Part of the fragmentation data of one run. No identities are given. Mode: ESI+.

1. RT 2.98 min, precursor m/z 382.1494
    182.048 <100>
    250.111 <44>
    194.048 <25>
    183.051 <7>
    251.115 <6>
    184.044 <4>
    134.043 <2>
    195.053 <2>

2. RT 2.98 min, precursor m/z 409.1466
    208.060 <100>
    206.036 <91>
    220.052 <87>
    238.064 <55>
    334.083 <48>
    170.058 <48>
    165.010 <36>
    260.047 <32>
    294.091 <29>
    248.047 <27>
    222.050 <22>
    232.051 <19>
    377.126 <19>
    178.041 <15>
    207.039 <15>
    288.043 <12>
    149.013 <12>
    240.061 <12>

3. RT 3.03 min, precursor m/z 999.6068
    437.305 <100>
    235.132 <63>
    391.300 <55>
    187.148 <51>
    201.163 <49>
    455.315 <46>
    481.295 <42>
    453.301 <33>
    409.311 <31>
    435.289 <30>
    203.179 <27>
    189.163 <25>
    419.293 <24>
    438.305 <24>
    191.141 <20>
    173.132 <19>
    451.282 <18>
    175.145 <18>

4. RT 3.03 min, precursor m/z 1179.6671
    437.304 <100>
    455.315 <92>
    481.295 <54>
    453.299 <52>
    391.297 <45>
    419.293 <36>
    438.309 <31>
    409.312 <29>
    471.310 <27>
    435.289 <26>
    187.147 <26>
    201.162 <25>
    235.132 <25>
    456.317 <24>
    451.284 <22>
    247.168 <22>
    482.299 <20>
    499.309 <17>

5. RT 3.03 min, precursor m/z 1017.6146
    455.316 <100>
    437.305 <97>
    187.147 <73>
    481.296 <64>
    391.299 <55>
    201.164 <49>
    438.312 <39>
    409.305 <38>
    419.292 <37>
    453.300 <36>
    435.288 <35>
    235.132 <34>
    471.308 <28>
    482.298 <22>
    259.170 <21>
    249.152 <20>
    199.145 <20>
    451.282 <19>

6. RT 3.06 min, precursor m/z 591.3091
    466.234 <100>
    299.140 <58>
    299.057 <45>
    467.239 <35>
    591.318 <27>
    464.220 <21>
    283.059 <13>
    200.069 <11>
    410.198 <8>
    165.019 <8>
    464.134 <8>
    255.212 <7>
    468.236 <7>
    406.211 <7>
    213.070 <7>
    105.066 <6>
    545.182 <6>
    167.070 <6>

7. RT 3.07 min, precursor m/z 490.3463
    430.332 <100>
    273.221 <59>
    490.350 <33>
    383.294 <30>
    431.333 <30>
    412.318 <29>
    161.131 <23>
    472.339 <17>
    255.212 <17>
    274.225 <10>
    384.298 <10>
    413.323 <9>
    178.120 <7>
    161.097 <6>
    121.065 <6>
    473.346 <5>
    256.214 <5>
    165.094 <5>

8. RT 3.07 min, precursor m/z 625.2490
    622.029 <100>
    623.032 <33>
    540.005 <15>
    477.991 <6>
    558.017 <5>
    393.970 <5>
    541.009 <4>
    475.992 <4>
    455.986 <3>
    331.954 <3>
    413.976 <3>
    415.973 <2>

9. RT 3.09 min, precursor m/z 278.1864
    191.085 <100>
    218.108 <68>
    233.132 <63>
    205.100 <58>
    117.068 <44>
    105.069 <37>
    203.085 <35>
    179.083 <34>
    204.092 <34>
    178.076 <33>
    192.091 <29>
    155.084 <26>
    91.053 <21>
    278.189 <19>
    129.068 <18>
    193.100 <17>
    219.112 <13>
    217.102 <13>

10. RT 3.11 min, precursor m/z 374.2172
    250.146 <100>
    235.123 <59>
    249.138 <55>
    221.106 <34>
    251.149 <22>
    236.121 <13>
    220.097 <12>
    222.107 <5>
    206.085 <4>
    233.113 <4>
    271.942 <3>
    247.933 <3>
    180.080 <3>
    166.090 <3>
    287.950 <3>
    107.086 <3>
    82.070 <2>
    229.963 <2>

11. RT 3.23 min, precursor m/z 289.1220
    244.097 <100>
    187.072 <50>
    151.036 <17>
    171.082 <15>
    188.078 <14>
    216.101 <12>
    199.119 <8>
    245.105 <8>
    199.077 <8>
    173.093 <7>
    229.076 <7>
    243.082 <6>
    191.116 <6>
    133.098 <5>
    217.103 <5>
    149.018 <5>
    106.069 <4>
    200.118 <4>

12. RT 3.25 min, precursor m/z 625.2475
    622.029 <100>
    623.032 <34>
    540.005 <16>
    325.105 <9>
    477.990 <8>
    558.017 <6>
    351.086 <5>
    475.993 <5>
    541.009 <4>
    393.970 <4>
    455.988 <3>
    307.097 <3>
    413.977 <3>
    293.081 <2>
    331.955 <2>
    415.974 <2>

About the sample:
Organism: Homo sapiens and Solanum lycopersicum mixture
Mass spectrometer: maXis
Extract: 70/30 methanol/water, SPE Oasis HLB
Serum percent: 0
Material: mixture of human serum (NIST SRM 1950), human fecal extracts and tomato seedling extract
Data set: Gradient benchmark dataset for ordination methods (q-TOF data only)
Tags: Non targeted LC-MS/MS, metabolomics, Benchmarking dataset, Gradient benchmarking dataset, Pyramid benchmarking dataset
